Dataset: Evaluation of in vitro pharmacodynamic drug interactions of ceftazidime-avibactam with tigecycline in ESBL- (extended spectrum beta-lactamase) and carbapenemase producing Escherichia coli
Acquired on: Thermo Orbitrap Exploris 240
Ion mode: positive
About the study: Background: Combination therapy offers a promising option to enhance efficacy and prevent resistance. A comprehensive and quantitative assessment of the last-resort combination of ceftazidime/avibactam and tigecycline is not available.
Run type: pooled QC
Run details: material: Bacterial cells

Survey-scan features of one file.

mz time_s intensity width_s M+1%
359.1939 416 7.8e5 5 -
592.3540 416 5.2e5 7 -
346.1971 417 2.9e6 6 18
409.2055 417 1.8e6 13 -
400.2553 417 6.2e5 5 -
425.1795 417 6.1e5 14 -
272.1603 418 5.8e6 6 16
503.2708 418 9.7e5 4 -
240.1341 419 1.7e6 9 -
366.1768 419 1.7e6 7 20
275.1237 420 1.7e6 6 -
442.1971 420 1.6e6 5 23
195.0875 420 1.6e6 11 -
451.2183 420 1.0e6 7 19
513.2374 420 9.0e5 7 -
163.1157 421 6.3e6 6 9
71.0684 421 3.2e6 9 -
507.2445 421 1.3e6 28 -
237.0868 422 5.4e6 9 13
217.1182 422 1.1e6 18 -
187.1076 423 3.1e6 19 13
120.0806 423 2.7e6 40 -
495.2447 423 2.6e6 5 18
281.1605 423 2.5e6 6 19
400.2188 423 1.7e6 8 17
388.2270 423 1.4e6 14 -
599.3390 423 1.4e6 14 -
431.2498 423 8.7e5 9 -
177.1022 423 7.9e5 5 -
491.2529 423 7.8e5 6 38
146.0600 423 6.2e5 10 -
301.1190 423 5.6e5 5 -
347.1713 423 5.3e5 8 -
509.2603 424 1.3e6 5 -
378.1692 425 3.7e6 6 16
267.1337 425 1.3e6 6 13
246.1447 425 1.1e6 6 10
229.1428 425 5.8e5 6 -
229.1182 425 5.5e5 11 -
382.1971 426 3.7e6 9 20
310.1758 426 5.8e5 10 -
446.1893 426 5.6e5 6 -
459.2559 426 5.0e5 7 -
302.1821 427 8.8e5 6 -
417.1800 427 6.3e5 6 -
339.1661 427 5.7e5 8 -
104.0527 428 1.8e6 10 -
496.2873 428 1.6e6 9 23
566.2926 428 1.1e6 8 27
477.2371 428 8.6e5 9 32
470.2606 428 7.7e5 6 15
173.0919 428 7.4e5 7 -
286.1758 428 5.3e5 11 -
256.1654 428 5.0e5 45 -
272.1968 429 5.7e6 6 14
399.2348 429 5.5e6 6 20
358.1606 429 1.7e6 6 20
371.2286 429 1.3e6 6 -
489.2549 429 1.0e6 6 21
356.1451 429 7.1e5 7 -
463.2160 430 1.1e6 9 16
483.2920 430 4.9e5 8 -
313.1215 431 1.3e6 6 -
230.0922 431 1.1e6 10 -
143.1178 432 3.4e6 6 7
513.2816 432 3.3e6 9 31
279.1438 432 2.5e6 6 -
280.1306 432 1.4e6 6 -
171.1127 432 1.4e6 5 -
523.2392 432 1.3e6 6 27
321.1684 432 9.4e5 5 -
279.1495 432 7.2e5 4 -
288.1188 432 5.0e5 6 -
405.2130 433 5.2e5 12 -
557.2600 434 4.3e6 6 27
70.0638 434 3.1e6 6 -
280.1313 434 1.9e6 3 -
301.1154 434 9.8e5 6 -
69.7839 434 7.4e5 6 -
60.0433 434 6.4e5 11 -
622.3076 434 5.3e5 4 -
120.0653 435 1.1e6 66 -
220.1309 435 9.4e5 9 -
568.2970 435 9.1e5 6 40
607.3080 435 6.0e5 6 -
329.1817 437 5.4e6 6 14
447.2446 437 4.0e6 6 22
692.3606 437 2.1e6 6 37
475.2395 437 7.2e5 5 -
350.1744 437 5.7e5 8 -
214.1266 438 4.0e6 31 8
192.0865 438 3.9e6 12 8
571.4171 438 2.9e6 8 33
357.2131 438 1.4e6 13 19
69.0698 438 1.3e6 7 -
260.1604 438 1.2e6 5 -
400.2188 438 1.1e6 9 26
305.1130 438 9.4e5 6 -
302.1709 438 7.9e5 23 18
276.1342 438 7.6e5 4 -
351.1636 438 5.1e5 7 -
626.3500 439 3.9e6 5 30
452.1903 439 3.9e6 5 16
404.2267 439 1.5e6 6 -
795.4710 439 1.4e6 5 39
251.1137 439 1.4e6 6 -
527.2818 439 1.2e6 24 32
189.1177 439 1.1e6 5 -
190.1205 439 9.9e5 6 -
594.3601 439 9.4e5 5 -
685.4229 439 6.9e5 4 -
291.1549 439 6.8e5 7 -
84.0806 439 5.6e5 19 -
849.4419 439 5.5e5 4 -
304.1864 439 5.1e5 7 -
272.1967 439 4.0e6 6 15
613.3660 439 2.1e6 5 29
304.1687 439 1.1e6 6 -
189.1272 439 9.8e5 12 -
189.1286 439 8.3e5 9 -
827.4606 439 7.9e5 5 -
285.1014 439 7.5e5 11 -
360.1545 439 7.1e5 7 -
498.1382 439 7.0e5 5 -
746.4550 439 5.9e5 7 35
338.1708 440 2.7e6 6 16
428.2137 440 1.4e6 5 21
175.0899 440 9.9e5 5 -
468.2813 440 9.8e5 14 -
385.2193 440 9.7e5 7 -
454.3021 440 8.9e5 16 32
303.2025 440 7.5e5 7 -
383.2409 440 7.3e5 7 -
274.1761 440 6.7e5 11 -
365.1817 440 6.7e5 9 -
203.0847 440 5.6e5 4 -
127.0864 440 5.3e5 5 -
358.2082 440 5.2e5 6 -
283.1262 441 2.3e6 7 -
410.2030 441 1.8e6 5 20
173.0919 441 1.4e6 5 -
225.1233 441 1.1e6 8 -
373.2080 441 8.7e5 6 -
409.1715 442 2.0e6 11 29
132.0654 442 1.2e6 80 -
331.2087 442 9.5e5 6 -
353.1816 442 6.0e5 6 -
330.0596 443 2.2e6 5 -
347.1712 443 5.7e5 6 -
197.1284 444 3.3e6 7 -
471.2557 444 2.6e6 13 22
493.2378 444 1.1e6 12 20
404.1789 444 1.0e6 6 22
500.3550 444 8.2e5 6 -
475.2394 444 7.3e5 6 -
242.1497 444 7.3e5 6 -
461.2605 444 6.6e5 11 -
594.3125 444 5.8e5 5 -
506.3332 444 5.1e5 6 -
401.2868 445 2.4e6 6 15
526.3230 445 1.7e6 11 31
90.0548 445 1.3e6 40 -
387.1396 445 7.7e5 5 -
612.3343 445 7.6e5 23 42
74.0599 445 7.5e5 27 -
217.1182 445 6.3e5 14 -
452.2134 445 5.9e5 7 -
460.3126 446 5.0e6 6 23
312.1527 446 2.6e6 5 19
371.2287 446 2.1e6 5 20
299.1000 446 1.8e6 5 -
313.1214 446 1.2e6 6 15
440.2138 446 1.1e6 6 28
502.2865 446 9.4e5 4 -
367.2167 446 6.9e5 5 -
154.0861 446 5.7e5 18 -
581.3286 447 3.1e6 5 27
509.2114 447 2.6e6 4 21
489.3026 447 1.7e6 4 -
143.0813 447 1.3e6 7 -
373.2807 447 7.5e5 15 21
452.1902 448 3.3e6 5 20
376.1266 448 2.6e6 4 15
400.2076 448 1.7e6 6 20
241.1158 448 1.2e6 4 -
404.1690 448 1.0e6 5 -
219.1396 448 1.0e6 5 -
271.1529 448 9.3e5 5 -
291.0739 448 8.8e5 3 -
438.1745 448 7.8e5 4 -
221.1376 448 7.7e5 6 -
565.2376 448 7.6e5 4 -
396.1640 448 7.5e5 4 -
425.1793 448 6.9e5 5 -
351.0772 448 6.9e5 5 -
293.1626 448 6.0e5 5 -
420.2007 448 5.8e5 4 -
650.2901 448 5.6e5 7 41
183.1126 449 5.6e6 6 11
366.0825 449 2.7e6 4 -
74.0599 449 1.5e6 4 -
220.1308 449 8.2e5 6 -
219.1408 449 6.8e5 6 -
507.2109 449 6.0e5 3 -
155.1177 449 5.5e5 6 -
513.1717 450 3.6e6 4 -
346.1969 450 2.3e6 6 14
265.0350 450 1.4e6 4 -
521.1171 450 1.2e6 3 -
219.1275 450 7.5e5 7 -
384.1528 450 5.6e5 6 -
383.1000 450 5.0e5 6 -
433.2191 451 1.1e6 7 22
490.1458 451 8.2e5 6 18
714.1904 451 5.3e5 5 -
323.0572 451 3.6e6 6 14
188.1012 451 2.4e6 11 -
123.0439 451 1.4e6 11 -
147.0439 451 1.4e6 12 -
119.0490 451 9.3e5 11 11
210.0638 451 7.6e5 5 -
514.0749 451 6.1e5 4 -
171.0746 451 5.8e5 12 -
420.1529 452 4.2e6 6 21
259.0923 452 2.0e6 6 12
333.0845 452 1.7e6 5 19
440.1661 452 1.4e6 5 18
555.1331 452 1.3e6 5 -
284.1004 452 1.1e6 5 -
458.1088 452 9.1e5 6 22
517.1771 452 9.1e5 5 20
297.0482 452 6.4e5 5 -
371.0403 452 6.4e5 5 -
593.0887 452 6.3e5 5 -
335.0040 453 4.3e6 6 10
382.1373 453 3.7e6 6 16
104.0705 453 3.1e6 4 4
420.0932 453 7.4e5 5 -
62.0599 453 5.0e5 8 -
372.9599 454 1.4e6 5 10
87.0439 455 1.1e6 5 -
122.9244 455 7.9e5 6 -
329.0298 455 5.7e5 7 -
570.3240 456 1.5e6 5 34
435.2712 457 6.2e6 6 23
407.2652 457 5.5e6 7 20
281.1009 457 4.4e6 4 11
270.1560 457 2.8e6 4 -
292.1169 457 2.7e6 4 -
400.2010 457 1.2e6 4 -
239.1542 457 1.2e6 5 -
445.2209 457 1.2e6 6 21
90.0548 457 1.1e6 12 -
473.2271 457 9.0e5 5 21
254.1611 457 8.5e5 5 -
247.1288 457 7.9e5 5 -
439.2427 457 6.0e5 6 -
379.0069 457 5.3e5 6 -
265.0350 458 1.5e6 5 -
164.0916 458 9.9e5 4 -
146.0811 458 5.7e5 5 -
338.1709 460 5.7e5 6 -
313.1634 460 5.3e5 4 -
275.2076 461 5.4e6 21 13
509.2117 461 2.6e6 4 18
404.1694 461 1.4e6 5 22
411.2367 461 1.2e6 4 19
225.1709 461 6.5e5 4 -
521.2481 461 6.1e5 4 -
327.0175 461 5.8e5 6 -
593.3414 461 5.0e5 3 -
397.2211 461 5.0e5 3 -
233.1495 462 4.8e6 7 11
289.0617 462 3.6e6 4 -
116.0720 462 1.3e6 4 -
328.1267 462 1.2e6 6 11
592.2484 462 1.1e6 4 29
366.2135 463 5.8e6 10 23
420.1530 463 2.3e6 6 18
454.3021 463 1.8e6 10 25
303.2025 463 1.5e6 7 17
500.3551 463 1.4e6 6 29
427.2550 463 1.2e6 5 22
233.0954 463 8.6e5 5 -
190.0532 463 6.8e5 5 -
571.2652 463 1.7e6 7 28
554.2926 463 1.5e6 11 -
447.2449 463 1.2e6 6 21
471.2559 463 9.8e5 7 19
740.3928 463 7.5e5 10 -
74.0599 463 6.7e5 14 -
589.3662 463 5.1e5 8 35
373.2081 464 6.0e5 7 -
225.0981 465 5.0e6 7 12
173.1284 465 2.3e6 8 -
201.1233 465 1.8e6 8 10
290.1709 465 1.5e6 7 -
400.2078 466 1.2e6 8 22
143.0814 466 1.2e6 11 -
277.0851 466 1.1e6 6 -
215.1270 466 8.3e5 5 -
462.1981 466 7.3e5 7 22
555.3859 467 1.3e6 11 30
199.1077 467 1.2e6 6 13
300.2028 467 1.1e6 6 20
173.0920 467 7.9e5 5 -
150.0582 468 6.1e6 8 -
272.1967 468 2.6e6 5 10
259.1532 468 9.3e5 5 -
452.1904 468 7.8e5 6 -
721.3869 468 7.4e5 13 45
570.3240 469 3.7e6 8 29
405.2131 469 3.5e6 13 23
117.0738 469 3.3e6 17 -
129.1021 469 7.1e5 6 -
246.1447 470 1.2e6 5 11
364.1978 470 1.0e6 6 22
230.1498 471 3.3e6 6 10
341.1818 471 2.5e6 6 15
271.1530 471 5.8e5 5 -
359.2651 472 2.2e6 19 24
120.0807 472 2.2e6 41 -
302.1709 472 1.2e6 5 15
572.3290 472 5.7e5 7 -
483.2923 473 5.5e6 9 23
222.0760 473 2.3e6 6 9
412.1827 473 6.2e5 5 -
428.2139 474 2.6e6 6 19
719.4178 474 8.6e5 6 37
778.4084 474 7.2e5 14 42
305.1342 474 7.1e5 9 15
398.1687 474 6.1e5 6 19
213.1597 475 9.6e5 6 12
546.3131 475 8.5e5 6 27
143.1178 475 7.7e5 6 9
185.1648 475 5.4e5 7 -
260.1603 475 5.1e5 9 -
598.3302 477 1.1e6 8 -
167.0895 477 8.0e5 47 -
320.1814 477 7.4e5 9 19
674.3501 477 6.2e5 11 33
378.1695 477 5.1e5 6 -
879.4558 478 1.5e6 10 53
277.1180 479 2.8e6 6 14
535.2506 479 1.8e6 6 22
227.6548 479 8.1e5 20 -
175.1076 480 4.8e6 5 8
189.1117 480 2.4e6 4 -
290.1708 480 2.2e6 6 14
187.1131 480 2.1e6 4 -
104.0705 480 2.0e6 18 5
187.1421 480 9.0e5 4 -
129.1021 480 8.8e5 8 -
187.1162 480 7.7e5 4 -
447.2445 480 6.5e5 4 -
187.0974 480 6.1e5 5 -
385.2193 480 5.8e5 14 -
354.1692 480 5.7e5 4 -
344.1450 480 5.0e5 8 -
217.0817 481 4.2e6 4 -
187.1015 481 1.8e6 4 -
187.1109 481 1.6e6 9 -
341.1340 481 1.1e6 5 12
187.1002 481 7.0e5 4 -
187.1429 481 6.5e5 7 -
187.1142 481 5.9e5 7 -
463.1855 481 5.2e5 10 -
385.1240 482 1.9e6 6 19
338.0501 483 8.6e5 10 -
285.0469 483 8.1e5 9 -
336.0530 483 5.0e5 10 -
192.0865 484 4.7e6 6 -
74.0599 484 9.7e5 6 -
340.0471 484 7.1e5 10 -
713.0661 484 6.7e5 10 -
711.0690 484 5.4e5 10 -
201.1233 485 1.5e6 13 -
182.0481 486 5.3e5 5 -
305.1342 487 4.7e6 6 14
277.0851 487 3.8e6 8 10
292.1290 487 7.3e5 9 -
165.0545 487 8.0e5 21 -
424.2078 487 6.3e5 8 -
328.2229 487 6.1e5 10 -
344.2542 487 6.0e5 10 16
211.1072 487 5.0e5 12 -
258.1084 488 1.3e6 5 17
185.0920 488 1.1e6 6 9
265.1546 488 8.6e5 13 18
146.0811 488 8.5e5 7 -
199.1076 488 8.3e5 9 10
291.1337 488 8.2e5 10 17
239.1390 488 6.8e5 11 -
229.1182 488 6.4e5 10 -
279.1702 488 5.2e5 11 -
118.0861 489 5.9e6 6 -
253.1182 489 2.7e6 6 13
257.1495 489 2.7e6 11 14
211.1441 489 9.9e5 11 13
225.1233 489 8.2e5 11 13
